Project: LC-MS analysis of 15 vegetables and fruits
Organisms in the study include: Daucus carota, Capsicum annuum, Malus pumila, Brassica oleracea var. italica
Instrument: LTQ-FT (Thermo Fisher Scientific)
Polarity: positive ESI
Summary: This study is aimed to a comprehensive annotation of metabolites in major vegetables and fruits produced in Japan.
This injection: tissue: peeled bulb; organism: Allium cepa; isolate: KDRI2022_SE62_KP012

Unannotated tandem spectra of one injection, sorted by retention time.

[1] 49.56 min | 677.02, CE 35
660.04 / 0.14
659.23 / 0.19
658.10 / 0.49
655.38 / 1.00
648.32 / 0.17
644.20 / 0.21
630.93 / 0.18
589.59 / 0.18
577.37 / 0.26
560.25 / 0.32
518.55 / 0.11
516.18 / 0.13
514.24 / 0.20
504.72 / 0.10
466.21 / 0.17
382.24 / 0.10
281.17 / 0.24
210.81 / 0.11

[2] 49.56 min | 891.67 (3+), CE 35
1342.38 / 0.46
1090.84 / 0.45
1089.24 / 0.24
1070.45 / 1.00
872.89 / 0.10
841.55 / 0.56
817.98 / 0.51
784.31 / 0.20
761.86 / 0.22
693.60 / 0.21
676.88 / 0.43
643.59 / 0.42
343.23 / 0.16

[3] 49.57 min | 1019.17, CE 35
1000.65 / 0.74
990.45 / 1.00
983.50 / 0.39
974.43 / 0.54
918.38 / 0.24
908.86 / 0.47
904.75 / 0.34
888.79 / 0.64
887.39 / 0.32
831.45 / 0.18
819.55 / 0.26
792.79 / 0.40
735.73 / 0.29
694.21 / 0.42
606.34 / 0.33
579.45 / 0.22
561.41 / 0.52
394.61 / 0.49

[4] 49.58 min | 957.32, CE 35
939.45 / 0.38
929.76 / 0.40
902.89 / 1.00
822.14 / 0.25
718.40 / 0.34
661.79 / 0.27
619.39 / 0.22
546.74 / 0.88
466.32 / 0.45
367.11 / 0.79

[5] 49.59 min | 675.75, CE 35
658.12 / 0.38
656.91 / 0.44
647.35 / 0.31
635.06 / 0.44
631.20 / 0.27
628.56 / 0.32
617.30 / 0.47
595.06 / 0.47
542.85 / 0.41
517.32 / 0.18
514.46 / 0.37
513.00 / 1.00
436.42 / 0.40
413.06 / 0.21
365.47 / 0.19
324.06 / 0.26
312.51 / 0.15
211.15 / 0.78

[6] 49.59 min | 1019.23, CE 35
1002.58 / 0.76
1001.60 / 0.46
1000.74 / 0.23
983.69 / 0.18
976.60 / 0.39
906.54 / 0.70
857.08 / 0.35
834.42 / 0.61
822.77 / 0.27
731.05 / 0.24
722.52 / 0.34
679.54 / 0.26
675.63 / 0.21
609.00 / 0.29
601.17 / 1.00
579.18 / 0.36
509.17 / 0.33
397.62 / 0.66

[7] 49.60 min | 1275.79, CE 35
1243.39 / 0.21
1242.31 / 0.17
1214.07 / 0.63
1157.05 / 0.24
1148.08 / 0.50
1145.23 / 0.17
1144.29 / 0.34
1143.48 / 1.00
1100.67 / 0.19
1086.97 / 0.25
1041.02 / 0.28
1039.93 / 0.15
1000.97 / 0.16
988.96 / 0.31
903.87 / 0.34
708.38 / 0.19
690.40 / 0.44
592.35 / 0.29

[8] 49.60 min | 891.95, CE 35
877.42 / 0.65
873.52 / 0.31
850.48 / 0.49
845.96 / 1.00
845.05 / 0.27
827.19 / 0.40
825.85 / 0.90
792.94 / 0.49
776.42 / 0.24
722.16 / 0.34
663.58 / 0.21
649.21 / 0.74
612.36 / 0.23
606.57 / 0.42
598.50 / 0.23
482.05 / 0.51
467.27 / 0.27
375.96 / 0.39

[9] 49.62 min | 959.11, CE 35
950.13 / 1.00
945.32 / 0.59
941.02 / 0.20
940.27 / 0.40
931.32 / 0.17
923.07 / 0.31
873.25 / 0.29
862.69 / 0.48
861.52 / 0.47
842.17 / 0.30
763.13 / 0.33
727.26 / 0.11
678.29 / 0.39
634.32 / 0.49
533.40 / 0.33
491.55 / 0.32
440.98 / 0.71

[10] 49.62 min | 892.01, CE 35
874.15 / 0.51
864.46 / 1.00
863.35 / 0.18
848.87 / 0.43
791.97 / 0.90
737.67 / 0.32
677.35 / 0.31
659.62 / 0.44
644.22 / 0.20
639.87 / 0.52
589.40 / 0.16
516.38 / 0.44
494.96 / 0.34
277.06 / 0.21

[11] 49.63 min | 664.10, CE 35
645.97 / 1.00
516.95 / 0.02

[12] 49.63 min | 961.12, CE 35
942.13 / 0.82
918.61 / 0.60
912.56 / 0.60
904.00 / 0.55
903.33 / 0.44
889.03 / 0.40
874.39 / 0.42
848.53 / 0.59
847.89 / 0.59
820.70 / 0.45
801.50 / 0.50
733.97 / 0.40
593.77 / 0.44
592.45 / 1.00
552.42 / 0.47
438.13 / 0.45
383.20 / 0.62
268.13 / 0.46

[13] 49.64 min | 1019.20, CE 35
1001.53 / 0.29
1000.74 / 1.00
975.86 / 0.15
870.44 / 0.23
857.01 / 0.10
839.87 / 0.40
833.65 / 0.11
817.48 / 0.49
815.29 / 0.12
790.04 / 0.30
775.49 / 0.46
718.49 / 0.26
670.11 / 0.14
626.13 / 0.09
595.40 / 0.19
562.26 / 0.11
397.18 / 0.11

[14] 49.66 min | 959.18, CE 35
941.17 / 1.00
846.37 / 0.62
838.40 / 0.78
816.86 / 0.56
815.02 / 0.63
791.56 / 0.49
746.53 / 0.60
732.39 / 0.44
649.40 / 0.35
632.20 / 1.00
478.57 / 0.25

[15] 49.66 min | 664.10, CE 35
646.00 / 1.00
516.89 / 0.03

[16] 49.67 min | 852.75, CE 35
834.59 / 0.29
833.10 / 1.00
808.92 / 0.28
795.83 / 0.25
739.66 / 0.18
690.39 / 0.14
672.25 / 0.13
666.81 / 0.04
642.65 / 0.07
637.31 / 0.15
522.67 / 0.05
441.38 / 0.07
430.33 / 0.06

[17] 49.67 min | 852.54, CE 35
816.40 / 0.33
723.44 / 1.00
698.23 / 0.25
690.54 / 0.74
667.05 / 0.56
426.32 / 0.85
417.30 / 0.26

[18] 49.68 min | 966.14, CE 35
894.74 / 1.00
885.09 / 0.11
826.29 / 0.40
803.71 / 0.20
797.36 / 0.31
677.76 / 0.48
650.35 / 0.35
642.53 / 0.18
574.91 / 0.31
517.25 / 0.28
358.20 / 0.52
308.31 / 0.28

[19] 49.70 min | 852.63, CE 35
839.10 / 0.44
834.28 / 1.00
822.08 / 0.69
551.39 / 0.19
527.34 / 0.42
442.45 / 0.21
427.32 / 0.35
416.94 / 0.29
324.29 / 0.21

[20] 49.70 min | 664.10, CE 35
645.97 / 1.00

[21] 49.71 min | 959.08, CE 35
874.59 / 0.33
862.59 / 0.25
859.78 / 1.00
814.57 / 0.50
778.55 / 0.76
761.23 / 0.21
717.61 / 0.23
650.55 / 0.37
426.41 / 0.87
398.42 / 0.19
346.36 / 0.44
340.30 / 0.26

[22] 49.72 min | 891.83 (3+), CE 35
1389.55 / 0.24
1388.74 / 0.21
1082.25 / 0.20
1081.65 / 0.51
974.88 / 0.76
948.64 / 0.20
920.74 / 0.22
873.47 / 0.33
862.82 / 0.18
847.77 / 0.19
816.33 / 0.56
811.23 / 0.50
801.95 / 0.20
792.84 / 1.00
775.04 / 0.64
761.74 / 0.30
466.29 / 0.22
453.11 / 0.17

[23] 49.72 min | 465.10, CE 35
452.08 / 0.02
304.07 / 1.00
303.07 / 0.45

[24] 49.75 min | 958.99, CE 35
941.67 / 0.11
864.01 / 0.14
859.68 / 1.00
818.72 / 0.19
762.62 / 0.10
748.24 / 0.16
679.41 / 0.26
662.24 / 0.16
451.90 / 0.30

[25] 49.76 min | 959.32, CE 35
940.36 / 0.62
937.67 / 0.43
894.27 / 0.26
817.32 / 0.21
777.13 / 0.17
762.43 / 0.32
748.52 / 0.52
745.72 / 0.16
715.54 / 0.48
695.92 / 1.00
650.15 / 0.15
434.30 / 0.29
423.50 / 0.20

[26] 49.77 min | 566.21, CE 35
476.12 / 0.02
404.07 / 1.00
314.18 / 0.14

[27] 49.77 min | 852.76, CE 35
834.36 / 1.00
803.31 / 0.55
666.11 / 0.14
660.29 / 0.22
626.11 / 0.43
625.08 / 0.46
558.14 / 0.15
457.32 / 0.35

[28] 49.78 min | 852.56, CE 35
838.32 / 0.57
834.19 / 0.19
804.47 / 0.08
775.60 / 0.25
771.26 / 0.22
655.45 / 0.28
622.78 / 0.10
608.49 / 0.11
538.79 / 1.00
527.37 / 0.13
506.23 / 0.11
503.14 / 0.08
431.23 / 0.15
379.64 / 0.28

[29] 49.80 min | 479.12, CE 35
461.11 / 0.02
317.08 / 1.00

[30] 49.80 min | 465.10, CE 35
303.03 / 1.00

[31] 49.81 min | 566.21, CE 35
476.20 / 0.03
404.06 / 1.00
314.14 / 0.18

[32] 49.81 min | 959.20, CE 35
941.42 / 1.00
916.06 / 0.10
914.38 / 0.13
844.45 / 0.11
790.69 / 0.48
746.65 / 0.50
745.13 / 0.26
548.12 / 0.32
523.21 / 0.22
424.81 / 0.17

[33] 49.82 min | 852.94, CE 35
838.21 / 1.00
834.48 / 0.87
805.61 / 0.21
724.32 / 0.24
692.93 / 0.28
689.96 / 0.33
649.42 / 0.69
642.31 / 0.72
639.65 / 0.44
625.55 / 0.29
592.82 / 0.24
583.56 / 0.28
507.23 / 0.15
488.45 / 0.28
458.32 / 1.00
441.11 / 0.14
428.23 / 0.17
412.24 / 0.34

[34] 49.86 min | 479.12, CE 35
317.15 / 1.00

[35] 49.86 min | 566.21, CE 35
476.08 / 0.03
404.06 / 1.00
314.19 / 0.18

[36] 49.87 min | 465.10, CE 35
303.05 / 1.00

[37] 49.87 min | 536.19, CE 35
446.18 / 0.07
374.15 / 1.00
284.21 / 0.27

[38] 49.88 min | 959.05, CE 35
931.96 / 0.55
889.53 / 0.28
693.63 / 0.45
644.63 / 0.89
633.65 / 0.96
379.13 / 1.00

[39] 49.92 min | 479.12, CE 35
479.22 / 0.02
461.14 / 0.08
451.45 / 0.03
317.04 / 1.00

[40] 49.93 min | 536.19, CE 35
446.22 / 0.06
374.14 / 1.00
284.07 / 0.25

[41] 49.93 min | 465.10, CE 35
303.02 / 1.00

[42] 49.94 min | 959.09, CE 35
916.23 / 1.00
844.00 / 0.71
716.65 / 0.95
712.35 / 0.85
592.17 / 0.61
565.34 / 0.29
507.05 / 0.92
464.30 / 0.41
422.52 / 0.86
377.30 / 0.46
341.13 / 0.61
326.17 / 0.27

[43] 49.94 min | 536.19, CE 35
533.70 / 0.04
519.39 / 0.05
500.82 / 0.02
475.53 / 0.04
458.15 / 0.03
447.12 / 0.11
435.31 / 0.04
434.36 / 0.03
413.13 / 0.05
378.43 / 0.02
375.22 / 1.00
374.17 / 0.20
348.60 / 0.02
324.01 / 0.06
293.08 / 0.03
285.22 / 0.31
284.17 / 0.09
181.12 / 0.03

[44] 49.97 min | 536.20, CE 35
446.14 / 0.05
374.09 / 1.00
284.14 / 0.21

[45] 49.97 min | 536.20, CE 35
519.28 / 0.13
509.58 / 0.03
504.73 / 0.07
501.24 / 0.03
479.28 / 0.04
466.89 / 0.03
449.11 / 0.04
447.08 / 0.15
406.37 / 0.03
393.09 / 0.03
375.20 / 1.00
374.01 / 0.24
368.05 / 0.04
317.94 / 0.03
313.13 / 0.03
285.10 / 0.26
284.10 / 0.14
176.93 / 0.06

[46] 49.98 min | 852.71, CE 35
834.52 / 1.00
819.34 / 0.70
706.13 / 0.34
553.42 / 0.45

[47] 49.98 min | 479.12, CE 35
463.20 / 0.04
462.30 / 0.27
452.65 / 0.07
435.44 / 0.17
413.69 / 0.08
408.28 / 0.03
395.31 / 0.08
366.07 / 0.15
318.19 / 1.00
317.20 / 0.48
314.01 / 0.06
312.96 / 0.03
270.37 / 0.10
254.89 / 0.04
243.88 / 0.04
198.78 / 0.10
188.93 / 0.09
177.05 / 0.04

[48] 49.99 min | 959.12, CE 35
942.31 / 0.23
941.27 / 0.56
930.85 / 0.49
914.71 / 1.00
905.59 / 0.34
900.21 / 0.34
895.21 / 0.32
890.58 / 0.26
845.55 / 0.27
733.33 / 0.32
664.45 / 0.23
476.29 / 0.37

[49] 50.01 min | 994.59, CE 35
976.13 / 0.38
896.37 / 0.38
833.73 / 0.27
833.12 / 0.59
832.21 / 0.25
830.25 / 0.50
814.53 / 0.44
716.99 / 1.00
665.53 / 0.54
637.42 / 0.29
530.36 / 0.56
453.45 / 0.31
439.84 / 0.98
393.36 / 0.42

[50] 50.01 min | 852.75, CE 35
834.62 / 1.00
690.33 / 0.75
655.66 / 0.41
647.29 / 0.70

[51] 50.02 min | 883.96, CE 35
877.55 / 0.34
864.97 / 0.67
851.18 / 0.38
840.31 / 0.18
803.41 / 0.29
745.87 / 0.18
728.54 / 0.08
699.88 / 1.00
688.92 / 0.14
670.27 / 0.20
378.20 / 0.18
287.42 / 0.16

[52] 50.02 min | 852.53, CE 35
745.50 / 1.00
654.36 / 0.58
573.61 / 0.29
528.40 / 0.85

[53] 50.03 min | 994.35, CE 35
976.50 / 0.81
932.21 / 0.42
894.60 / 0.79
876.37 / 1.00
833.26 / 0.39
832.43 / 0.42
556.27 / 0.50
463.54 / 0.81
460.95 / 0.42
280.31 / 0.29

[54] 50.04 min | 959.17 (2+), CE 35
1877.63 / 0.19
1169.36 / 0.87
959.51 / 0.51
958.85 / 0.67
941.61 / 0.17
940.82 / 0.93
915.41 / 1.00
842.56 / 0.48
648.24 / 0.53
620.66 / 0.23
436.25 / 0.44

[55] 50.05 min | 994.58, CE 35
977.67 / 0.70
972.04 / 0.61
966.61 / 0.43
963.36 / 0.22
947.66 / 0.51
892.69 / 0.54
833.32 / 0.92
814.46 / 0.21
803.32 / 0.31
798.52 / 0.33
724.45 / 0.28
709.17 / 0.73
637.50 / 1.00

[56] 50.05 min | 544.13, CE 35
525.92 / 1.00
498.94 / 0.03
428.95 / 0.02
392.91 / 0.04
348.11 / 0.45
295.05 / 0.06
219.03 / 0.04
215.06 / 0.03

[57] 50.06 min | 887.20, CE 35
870.60 / 0.31
833.66 / 0.24
820.95 / 1.00
800.46 / 0.16
789.99 / 0.28
772.56 / 0.24
744.14 / 0.22
718.50 / 0.37
706.21 / 0.12
688.38 / 0.21
577.97 / 0.49
494.59 / 0.27
333.14 / 0.12
280.18 / 0.29

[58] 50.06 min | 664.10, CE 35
646.02 / 1.00
516.95 / 0.02

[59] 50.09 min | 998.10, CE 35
989.89 / 0.69
979.47 / 1.00
962.87 / 0.55
955.06 / 0.84
872.68 / 0.28
866.20 / 0.58
836.49 / 0.27
800.91 / 0.57
799.51 / 0.17
787.12 / 0.20
786.19 / 0.50
755.14 / 0.20
681.86 / 0.20
651.48 / 0.13

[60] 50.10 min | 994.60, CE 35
984.56 / 0.28
966.80 / 0.56
951.69 / 0.16
881.21 / 0.32
840.49 / 0.31
833.63 / 0.28
814.32 / 0.60
649.44 / 0.23
637.34 / 1.00
603.06 / 0.36
